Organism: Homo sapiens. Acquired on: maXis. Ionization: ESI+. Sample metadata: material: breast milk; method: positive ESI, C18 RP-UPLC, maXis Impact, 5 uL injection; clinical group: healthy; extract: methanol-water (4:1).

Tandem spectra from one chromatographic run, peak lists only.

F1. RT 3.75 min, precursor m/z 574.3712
<pre>
226.118,"1000"
351.202,"491"
478.269,"363"
379.199,"331"
324.155,"244"
251.147,"240"
378.215,"239"
198.124,"228"
227.121,"224"
268.165,"223"
341.182,"200"
495.292,"186"
116.073,"183"
477.280,"169"
279.146,"146"
367.235,"140"
233.132,"130"
223.153,"118"
115.087,"111"
197.125,"106"
143.119,"105"
479.272,"102"
208.109,"101"
352.217,"90"
450.278,"88"
269.166,"83"
297.152,"74"
180.114,"70"
261.128,"70"
209.093,"67"
233.161,"62"
339.234,"62"
310.217,"61"
325.191,"61"
353.725,"59"
562.377,"59"
</pre>

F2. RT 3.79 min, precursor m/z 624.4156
<pre>
622.029,"1000"
197.129,"434"
169.133,"381"
199.144,"237"
312.192,"173"
171.149,"171"
540.007,"135"
211.145,"108"
312.227,"70"
116.071,"66"
310.214,"63"
409.282,"61"
477.990,"57"
198.131,"53"
425.273,"51"
296.199,"47"
215.138,"45"
558.015,"43"
313.198,"42"
170.137,"35"
200.146,"35"
541.008,"35"
338.209,"34"
183.149,"31"
395.267,"30"
</pre>

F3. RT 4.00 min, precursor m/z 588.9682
<pre>
227.103,"1000"
185.128,"642"
157.134,"632"
340.186,"563"
199.109,"490"
130.086,"177"
150.060,"160"
341.189,"154"
251.105,"147"
377.205,"137"
276.157,"103"
258.146,"100"
425.274,"95"
211.145,"93"
215.138,"92"
183.146,"90"
453.269,"87"
129.102,"83"
302.120,"71"
200.114,"67"
312.191,"65"
524.306,"62"
158.133,"61"
342.191,"60"
228.113,"60"
183.113,"59"
222.123,"58"
233.036,"57"
512.173,"57"
446.221,"55"
243.131,"54"
429.192,"51"
86.099,"50"
187.090,"49"
261.033,"48"
286.129,"46"
</pre>

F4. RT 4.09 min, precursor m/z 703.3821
<pre>
360.192,"1000"
703.381,"289"
263.139,"275"
197.130,"268"
361.191,"248"
441.249,"170"
245.127,"103"
507.255,"97"
217.131,"64"
169.133,"59"
247.140,"53"
211.149,"51"
326.194,"41"
183.148,"38"
442.248,"35"
362.201,"33"
644.018,"33"
264.142,"33"
342.178,"32"
</pre>

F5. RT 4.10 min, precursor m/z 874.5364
<pre>
341.184,"1000"
226.120,"586"
225.162,"326"
537.306,"305"
435.293,"196"
422.233,"187"
342.184,"174"
338.247,"157"
310.208,"143"
169.136,"123"
534.365,"122"
538.302,"120"
197.165,"109"
718.549,"97"
394.243,"96"
535.318,"95"
288.864,"90"
535.437,"85"
341.368,"82"
618.787,"80"
98.098,"76"
84.079,"74"
197.130,"74"
379.134,"74"
436.298,"74"
438.232,"74"
169.162,"72"
227.109,"70"
227.145,"69"
561.969,"69"
528.103,"68"
650.397,"68"
517.840,"67"
605.065,"65"
307.158,"65"
711.475,"64"
</pre>

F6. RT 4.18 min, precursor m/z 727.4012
<pre>
245.165,"1000"
326.208,"651"
402.202,"624"
211.146,"537"
183.149,"510"
499.256,"472"
273.159,"406"
612.339,"225"
246.168,"195"
403.203,"155"
340.184,"154"
274.162,"137"
146.091,"135"
229.158,"133"
727.391,"132"
500.255,"126"
212.146,"118"
613.347,"113"
294.182,"76"
725.831,"72"
327.210,"71"
184.157,"71"
86.096,"66"
227.102,"57"
99.111,"55"
183.184,"52"
116.070,"50"
584.338,"50"
187.079,"49"
469.715,"47"
455.250,"45"
230.162,"45"
437.238,"44"
299.184,"44"
527.873,"43"
312.191,"41"
</pre>

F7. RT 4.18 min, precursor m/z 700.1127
<pre>
360.192,"1000"
227.102,"564"
136.078,"527"
228.132,"445"
199.107,"419"
263.138,"386"
219.147,"250"
199.183,"232"
201.127,"232"
340.187,"202"
183.151,"199"
242.146,"196"
200.119,"185"
211.143,"179"
251.110,"174"
228.107,"169"
376.185,"165"
664.334,"164"
212.147,"153"
522.292,"146"
384.268,"143"
414.236,"142"
377.203,"131"
185.134,"130"
271.181,"126"
339.206,"123"
129.104,"121"
296.195,"120"
587.331,"120"
200.190,"119"
409.223,"119"
465.740,"119"
193.098,"116"
696.301,"116"
471.294,"115"
326.215,"114"
</pre>

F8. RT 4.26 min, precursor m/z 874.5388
<pre>
341.181,"1000"
226.121,"647"
537.304,"548"
338.247,"379"
225.159,"264"
422.240,"214"
169.133,"175"
198.124,"170"
197.168,"159"
435.298,"140"
538.306,"131"
342.183,"124"
534.365,"124"
226.159,"101"
339.249,"98"
227.122,"82"
294.176,"79"
310.210,"78"
436.300,"78"
686.848,"56"
748.804,"55"
716.102,"55"
506.400,"53"
424.343,"52"
423.266,"51"
423.231,"48"
342.223,"47"
394.313,"47"
282.216,"46"
326.198,"45"
406.908,"45"
211.152,"45"
279.112,"44"
830.734,"44"
138.056,"43"
266.187,"43"
</pre>

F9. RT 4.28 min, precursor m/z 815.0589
<pre>
201.123,"1000"
299.171,"385"
229.119,"385"
227.102,"358"
228.136,"230"
734.347,"196"
340.187,"173"
462.231,"151"
171.110,"149"
251.108,"135"
535.247,"134"
401.165,"125"
678.265,"121"
564.258,"118"
453.264,"117"
791.375,"114"
719.384,"113"
199.108,"112"
378.232,"111"
278.113,"110"
734.853,"109"
376.190,"107"
284.122,"106"
630.344,"106"
379.191,"104"
394.126,"100"
345.163,"99"
492.252,"96"
258.137,"96"
793.386,"96"
203.045,"93"
451.155,"91"
696.310,"89"
563.254,"88"
209.110,"86"
302.141,"86"
</pre>

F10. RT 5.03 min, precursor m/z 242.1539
<pre>
184.076,"1000"
242.152,"542"
185.081,"438"
159.067,"271"
168.081,"169"
186.094,"99"
172.077,"73"
160.072,"59"
198.091,"57"
158.063,"48"
131.001,"36"
</pre>

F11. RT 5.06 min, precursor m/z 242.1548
<pre>
184.076,"1000"
242.154,"543"
185.081,"404"
159.069,"228"
172.074,"208"
186.087,"141"
168.082,"130"
160.076,"72"
198.091,"51"
173.085,"42"
158.059,"31"
</pre>

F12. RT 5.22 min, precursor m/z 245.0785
<pre>
159.068,"1000"
172.075,"293"
160.073,"117"
173.082,"64"
134.938,"41"
144.045,"33"
207.022,"33"
142.982,"33"
</pre>

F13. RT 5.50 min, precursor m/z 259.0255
<pre>
159.069,"1000"
149.012,"975"
172.076,"970"
131.004,"442"
167.027,"358"
204.949,"306"
97.031,"245"
231.087,"224"
257.209,"213"
112.992,"195"
187.093,"188"
164.941,"186"
105.020,"179"
195.106,"179"
187.004,"175"
</pre>

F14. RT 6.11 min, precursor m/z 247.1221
<pre>
247.124,"1000"
211.100,"269"
229.107,"199"
98.977,"136"
110.999,"131"
189.014,"131"
163.004,"113"
211.056,"108"
212.102,"107"
231.115,"106"
213.133,"103"
124.089,"102"
212.967,"102"
245.118,"101"
175.107,"99"
187.089,"99"
179.024,"97"
203.112,"96"
</pre>

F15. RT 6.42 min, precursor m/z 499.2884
<pre>
184.073,"1000"
499.286,"752"
353.231,"605"
329.158,"328"
183.098,"193"
211.128,"183"
185.079,"124"
187.056,"92"
169.048,"89"
275.151,"83"
357.187,"76"
354.236,"66"
265.945,"55"
125.002,"55"
279.140,"52"
172.925,"47"
270.043,"46"
208.978,"45"
293.166,"45"
95.092,"44"
276.021,"43"
86.095,"41"
163.025,"40"
225.095,"39"
245.063,"39"
336.957,"39"
454.833,"39"
365.107,"38"
366.024,"38"
314.272,"37"
203.010,"37"
403.100,"37"
290.915,"36"
212.131,"36"
278.967,"36"
206.983,"35"
</pre>

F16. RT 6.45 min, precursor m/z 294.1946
<pre>
275.154,"1000"
167.022,"631"
131.000,"460"
257.144,"421"
149.013,"394"
239.130,"204"
276.158,"171"
205.049,"96"
223.051,"91"
103.024,"84"
258.144,"82"
98.979,"79"
112.029,"74"
124.121,"64"
134.994,"62"
133.022,"61"
277.163,"58"
239.183,"57"
224.055,"56"
85.069,"56"
95.092,"56"
123.118,"56"
158.925,"55"
105.067,"54"
133.103,"52"
135.121,"52"
153.013,"51"
168.029,"51"
201.188,"50"
171.136,"47"
179.018,"46"
188.006,"46"
183.167,"45"
149.043,"44"
185.030,"44"
</pre>

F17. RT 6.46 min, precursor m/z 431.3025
<pre>
275.151,"1000"
223.049,"972"
349.190,"717"
331.181,"523"
167.025,"406"
203.110,"359"
293.166,"339"
131.000,"336"
149.011,"299"
257.144,"288"
294.194,"270"
239.127,"208"
112.027,"169"
350.187,"134"
332.190,"113"
109.103,"98"
311.167,"90"
276.157,"88"
224.049,"83"
95.087,"78"
212.117,"66"
351.198,"64"
295.197,"62"
294.699,"55"
183.177,"50"
261.131,"44"
257.214,"44"
405.219,"44"
300.213,"43"
171.011,"43"
318.051,"43"
297.162,"41"
100.996,"40"
205.102,"40"
333.192,"39"
225.062,"39"
</pre>

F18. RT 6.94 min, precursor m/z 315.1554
<pre>
275.153,"1000"
293.166,"384"
239.130,"279"
257.144,"278"
276.156,"147"
271.094,"93"
178.981,"68"
255.101,"60"
309.135,"59"
294.168,"52"
291.125,"47"
311.175,"44"
274.118,"42"
293.128,"42"
131.081,"39"
83.049,"38"
117.070,"38"
150.061,"36"
149.061,"36"
159.011,"35"
298.171,"34"
240.133,"33"
258.149,"32"
159.112,"32"
293.056,"32"
105.036,"31"
201.179,"31"
151.020,"31"
255.177,"31"
248.177,"30"
</pre>

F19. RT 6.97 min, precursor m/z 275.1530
<pre>
275.153,"1000"
257.141,"256"
239.133,"120"
258.142,"58"
149.028,"29"
155.037,"24"
214.960,"19"
133.018,"19"
165.007,"19"
137.023,"18"
185.057,"18"
163.023,"17"
137.006,"17"
223.154,"17"
225.112,"17"
152.050,"16"
153.004,"15"
177.114,"14"
161.011,"14"
</pre>

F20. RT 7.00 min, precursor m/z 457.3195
<pre>
275.153,"1000"
293.164,"359"
239.131,"168"
276.160,"137"
277.186,"114"
277.156,"74"
257.142,"68"
311.178,"67"
289.135,"51"
258.150,"43"
289.165,"34"
</pre>

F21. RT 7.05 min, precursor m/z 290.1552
<pre>
245.104,"1000"
263.115,"627"
209.085,"581"
227.094,"313"
275.155,"313"
189.042,"245"
207.055,"231"
203.057,"197"
146.997,"192"
203.093,"184"
171.036,"147"
245.077,"142"
185.017,"131"
110.976,"129"
116.986,"119"
165.011,"119"
204.107,"115"
167.028,"115"
221.096,"115"
153.004,"112"
221.066,"102"
134.998,"100"
211.098,"97"
239.127,"96"
179.022,"87"
246.110,"86"
237.119,"85"
193.039,"84"
245.031,"84"
228.101,"80"
85.031,"79"
133.015,"77"
157.020,"77"
227.197,"75"
264.125,"74"
107.082,"73"
</pre>

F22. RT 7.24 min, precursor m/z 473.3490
<pre>
223.048,"1000"
303.183,"1000"
377.221,"801"
167.022,"588"
217.126,"549"
359.209,"515"
149.013,"497"
322.226,"405"
285.176,"370"
131.001,"298"
112.028,"278"
321.192,"273"
267.163,"269"
304.192,"227"
226.134,"223"
285.241,"211"
185.032,"157"
322.728,"141"
323.227,"139"
378.227,"115"
341.195,"108"
211.206,"104"
360.216,"80"
205.037,"78"
167.055,"71"
247.225,"71"
219.126,"68"
121.033,"62"
379.222,"61"
308.174,"59"
209.030,"58"
268.166,"58"
323.199,"58"
271.158,"56"
307.178,"55"
357.237,"52"
</pre>

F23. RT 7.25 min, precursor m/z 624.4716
<pre>
325.235,"1000"
622.029,"642"
322.227,"90"
326.240,"86"
217.127,"74"
540.008,"68"
322.727,"53"
359.210,"37"
223.048,"36"
558.015,"33"
477.994,"32"
</pre>

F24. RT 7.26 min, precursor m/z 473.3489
<pre>
303.186,"1000"
223.048,"554"
322.225,"364"
149.014,"309"
321.196,"245"
167.024,"239"
304.183,"191"
267.168,"191"
359.206,"184"
224.052,"176"
112.027,"170"
377.220,"161"
217.123,"160"
131.002,"104"
342.202,"101"
218.125,"98"
171.016,"96"
285.175,"83"
378.234,"77"
307.177,"73"
226.147,"65"
266.039,"64"
185.000,"63"
185.086,"62"
285.249,"61"
323.201,"61"
363.169,"61"
361.222,"60"
322.725,"59"
176.005,"58"
215.092,"58"
211.201,"57"
180.177,"56"
241.053,"54"
351.201,"54"
395.246,"54"
</pre>

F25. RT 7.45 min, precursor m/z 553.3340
<pre>
553.333,"1000"
211.131,"431"
357.189,"382"
407.278,"327"
358.192,"65"
408.293,"62"
212.134,"60"
169.050,"58"
187.056,"35"
367.212,"33"
359.189,"32"
369.429,"30"
385.970,"25"
225.122,"25"
364.991,"24"
457.550,"23"
311.188,"22"
319.068,"22"
371.664,"22"
134.112,"22"
227.093,"21"
360.221,"21"
76.932,"20"
187.157,"20"
490.988,"20"
302.958,"20"
355.225,"20"
407.388,"20"
214.948,"19"
357.111,"19"
182.994,"19"
179.106,"19"
206.974,"18"
263.077,"18"
276.855,"18"
477.223,"18"
</pre>

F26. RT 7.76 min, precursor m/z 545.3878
<pre>
335.190,"1000"
317.177,"644"
336.190,"165"
318.179,"119"
319.177,"101"
528.480,"77"
338.221,"68"
362.972,"67"
353.203,"63"
529.492,"61"
342.165,"60"
191.179,"57"
171.022,"49"
178.020,"49"
352.839,"47"
337.213,"47"
322.925,"46"
361.166,"45"
422.973,"44"
325.810,"43"
327.938,"42"
302.202,"42"
</pre>

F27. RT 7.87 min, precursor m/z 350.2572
<pre>
331.216,"1000"
149.010,"648"
167.022,"490"
223.050,"469"
131.004,"216"
332.217,"200"
109.104,"173"
313.205,"159"
295.196,"157"
313.275,"136"
110.105,"89"
185.029,"82"
311.187,"79"
189.002,"77"
146.995,"66"
307.133,"65"
325.147,"62"
314.206,"62"
186.037,"58"
189.088,"57"
227.044,"54"
123.120,"53"
112.029,"49"
165.167,"49"
87.981,"48"
307.160,"48"
329.197,"48"
216.114,"47"
267.133,"45"
257.254,"45"
314.278,"44"
</pre>

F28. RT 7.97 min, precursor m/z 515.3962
<pre>
331.214,"1000"
350.256,"681"
231.144,"657"
223.049,"628"
387.241,"469"
350.760,"365"
313.207,"324"
405.256,"296"
167.021,"258"
295.197,"232"
112.029,"221"
131.002,"218"
332.220,"197"
351.260,"127"
388.238,"121"
349.227,"107"
149.011,"101"
240.152,"88"
409.252,"78"
224.055,"66"
95.086,"66"
314.211,"58"
241.061,"57"
359.270,"56"
191.025,"52"
313.273,"50"
367.235,"48"
317.204,"43"
333.220,"41"
391.239,"41"
234.887,"41"
240.246,"40"
121.033,"40"
169.036,"40"
185.033,"40"
203.132,"40"
</pre>

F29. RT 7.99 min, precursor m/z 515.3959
<pre>
223.049,"1000"
331.214,"995"
350.259,"743"
387.244,"548"
313.207,"541"
231.143,"524"
350.757,"383"
405.254,"314"
167.024,"230"
149.012,"212"
314.209,"200"
295.191,"195"
131.000,"191"
313.275,"167"
332.226,"160"
240.153,"159"
406.259,"126"
112.027,"118"
185.035,"94"
109.100,"94"
203.126,"90"
241.061,"61"
239.236,"54"
388.244,"53"
241.161,"49"
212.134,"49"
357.232,"49"
369.234,"49"
405.318,"46"
461.286,"44"
233.147,"43"
387.290,"43"
116.986,"41"
245.020,"41"
351.258,"41"
424.254,"39"
</pre>

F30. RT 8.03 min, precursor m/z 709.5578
<pre>
353.266,"1000"
379.282,"715"
380.285,"176"
354.269,"154"
355.284,"56"
381.287,"41"
</pre>
